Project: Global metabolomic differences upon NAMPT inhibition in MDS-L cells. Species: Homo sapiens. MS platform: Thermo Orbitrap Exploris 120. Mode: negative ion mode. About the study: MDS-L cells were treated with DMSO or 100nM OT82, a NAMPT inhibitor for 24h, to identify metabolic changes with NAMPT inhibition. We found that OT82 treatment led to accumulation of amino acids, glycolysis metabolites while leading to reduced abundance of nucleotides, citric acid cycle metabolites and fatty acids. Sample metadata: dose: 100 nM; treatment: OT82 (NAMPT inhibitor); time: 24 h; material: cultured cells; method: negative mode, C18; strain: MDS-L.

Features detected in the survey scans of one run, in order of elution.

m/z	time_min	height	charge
127.040	0.04	3.4e4	-
109.041	0.05	6.9e4	-
121.030	0.06	8.2e4	-
86.025	0.06	1.5e5	-
126.905	0.06	8.2e4	-
124.040	0.06	6.5e4	-
97.041	0.09	1.2e5	-
126.905	0.10	7.5e4	-
94.030	0.10	2.7e4	-
96.960	0.11	1.1e5	-
124.040	0.12	6.5e4	-
96.960	0.12	1.1e5	-
124.040	0.13	5.7e4	-
86.025	0.15	1.4e5	-
121.030	0.17	8.7e4	-
124.040	0.17	6.5e4	-
147.959	0.18	1.5e5	-
86.025	0.18	1.3e5	-
96.960	0.20	1.3e5	-
86.025	0.22	1.4e5	-
109.041	0.22	6.9e4	-
94.030	0.22	3.1e4	-
86.025	0.23	1.3e5	-
121.030	0.25	8.4e4	-
147.959	0.25	1.5e5	-
118.016	0.25	2.7e4	-
89.024	0.26	8.9e4	-
86.025	0.27	1.3e5	-
97.041	0.28	1.2e5	-
96.960	0.28	1.2e5	-
109.041	0.28	6.7e4	-
147.959	0.29	1.5e5	-
86.025	0.30	1.3e5	-
120.032	0.31	8.3e4	-
121.030	0.32	8.0e4	-
89.024	0.34	9.8e4	-
72.009	0.34	9.2e4	-
97.041	0.34	1.3e5	-
112.986	0.34	7.0e4	-
101.061	0.34	5.7e4	-
125.036	0.34	2.6e4	-
113.036	0.34	8.8e4	-
86.025	0.35	1.3e5	-
121.030	0.35	9.1e4	-
96.960	0.36	1.1e5	-
96.960	0.37	9.9e4	-
86.025	0.38	1.4e5	-
124.040	0.38	7.2e4	-
94.030	0.38	3.5e4	-
113.036	0.40	9.0e4	-
89.024	0.41	8.6e4	-
86.025	0.42	1.4e5	-
89.024	0.42	9.8e4	-
121.030	0.43	8.9e4	-
113.036	0.43	8.8e4	-
96.960	0.45	1.2e5	-
93.021	0.45	9.2e4	-
101.061	0.46	5.8e4	-
86.025	0.47	1.3e5	-
124.040	0.47	6.5e4	-
121.030	0.49	8.3e4	-
118.016	0.49	2.6e4	-
86.025	0.50	1.4e5	-
116.973	0.50	1.1e5	-
124.040	0.50	5.9e4	-
85.004	0.51	1.1e5	-
188.972	0.51	6.4e4	-
78.959	0.52	1.1e5	-
113.036	0.52	9.9e4	-
118.927	0.52	3.7e4	-
117.929	0.52	1.6e5	-
622.927	0.52	3.0e4	-
288.448	0.52	2.7e4	-
263.475	0.52	2.7e4	-
360.971	0.53	2.1e5	1
97.041	0.53	1.3e5	-
527.971	0.53	2.5e4	-
281.448	0.53	5.8e4	-
158.939	0.53	2.8e4	-
633.127	0.54	1.0e5	1
342.044	0.54	4.8e4	-
655.109	0.54	3.0e4	-
562.906	0.54	2.7e4	-
216.854	0.54	1.1e5	-
325.065	0.54	6.7e4	-
287.982	0.54	5.5e4	-
427.026	0.54	5.0e4	-
324.042	0.54	4.4e4	-
436.957	0.54	4.2e4	-
316.060	0.54	4.1e4	-
334.026	0.54	3.4e4	-
628.056	0.54	3.4e4	-
667.065	0.54	3.3e4	1
230.982	0.54	2.8e4	-
403.008	0.55	2.1e5	-
306.067	0.55	2.0e5	-
232.940	0.55	1.5e5	-
419.988	0.55	9.6e4	-
115.040	0.55	9.0e4	-
341.025	0.55	4.6e4	-
